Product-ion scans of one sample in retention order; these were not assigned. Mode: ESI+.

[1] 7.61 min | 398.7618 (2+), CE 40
56.9656:16 64.9781:11 71.0737:9 86.0970:56 125.0000:20 163.0156:21 184.0736:7 262.9231:14 300.9483:7 313.2046:14 319.1945:85 320.1978:17 321.2100:27 337.2048:65 338.2087:10 339.2208:46 478.3293:100 479.3320:16

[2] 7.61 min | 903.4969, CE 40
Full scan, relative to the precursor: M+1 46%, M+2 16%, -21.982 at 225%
124.9377:5 213.9294:8 213.9553:13 268.9807:5 286.9906:100 287.9942:2 300.9747:5 305.0015:4 461.2034:8 903.4983:43

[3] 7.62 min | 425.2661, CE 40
55.0550:3 81.0704:4 86.0968:3 90.9772:100 93.0704:2 95.0859:4 109.1013:3 121.1010:3 137.0955:4 163.1481:2 165.0912:30 205.1246:2 220.9347:54 288.9221:84 300.9789:3 319.1952:5 337.2048:3 425.2664:67

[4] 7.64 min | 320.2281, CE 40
60.0449:100

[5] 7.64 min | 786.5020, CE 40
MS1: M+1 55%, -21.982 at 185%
86.0970:26 124.9377:59 125.0001:16 142.9478:15 154.9420:5 184.0735:100 185.0773:11 216.2403:18 216.2651:13 300.9557:13 346.2729:3 432.2271:4 461.2036:76 461.2733:5 462.2072:8 463.2198:60 464.2210:6 786.4977:82

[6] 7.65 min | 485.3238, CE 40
53.8995:3 53.9022:2 53.9230:3 53.9259:3 53.9296:3 62.9826:10 64.9779:3 90.9771:2 182.9642:11 214.1533:27 214.1788:3 216.9052:2 300.9610:8 430.9456:2 453.3691:4 461.7359:2 485.3230:100

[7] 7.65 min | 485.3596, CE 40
53.8997:19 53.9022:13 53.9231:24 53.9257:17 53.9272:14 53.9298:14 62.9825:57 121.1615:10 141.9965:12 182.9646:88 213.9062:100 213.9325:99 215.1291:12 288.9250:16 300.9528:44 362.2580:11 453.3684:30

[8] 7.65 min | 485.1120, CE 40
53.8997:3 53.9022:3 53.9230:4 53.9259:4 62.9825:9 64.9779:3 90.9771:4 182.9635:9 213.8521:2 213.8824:7 213.9217:12 213.9558:2 230.2842:2 300.9695:4 408.7715:2 452.3579:2 453.3683:4 485.1122:100

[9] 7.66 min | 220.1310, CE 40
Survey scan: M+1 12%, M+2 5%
58.0659:8 90.9772:47 220.1314:100

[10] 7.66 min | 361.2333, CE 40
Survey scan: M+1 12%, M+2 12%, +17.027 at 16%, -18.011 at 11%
56.9656:1 64.9782:1 84.9602:1 90.9773:1 156.9548:1 283.1584:1 300.9481:2 304.1117:1 310.3838:1 329.2081:1 333.1378:1 361.2336:100

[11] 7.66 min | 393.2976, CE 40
217.0121:100 377.7612:36

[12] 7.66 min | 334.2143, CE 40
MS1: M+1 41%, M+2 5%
56.9657:5 90.9772:9 95.0856:3 178.0843:5 215.8298:19 215.8553:7 280.1590:18 300.9455:5 300.9814:5 302.1448:6 321.2291:5 334.2126:100

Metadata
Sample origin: Triticum aestivum
Mass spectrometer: Thermo Q Exactive HF-X Orbitrap
Run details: extract: 80% methanol; material: grain; strain: Zhoumai 22; method: positive polarity, C18; cultivar: ZM22; chromatography: Reversed phase; Thermo Hypersil GOLD C18 (100 x 2.1mm, 1.9um)
Dataset: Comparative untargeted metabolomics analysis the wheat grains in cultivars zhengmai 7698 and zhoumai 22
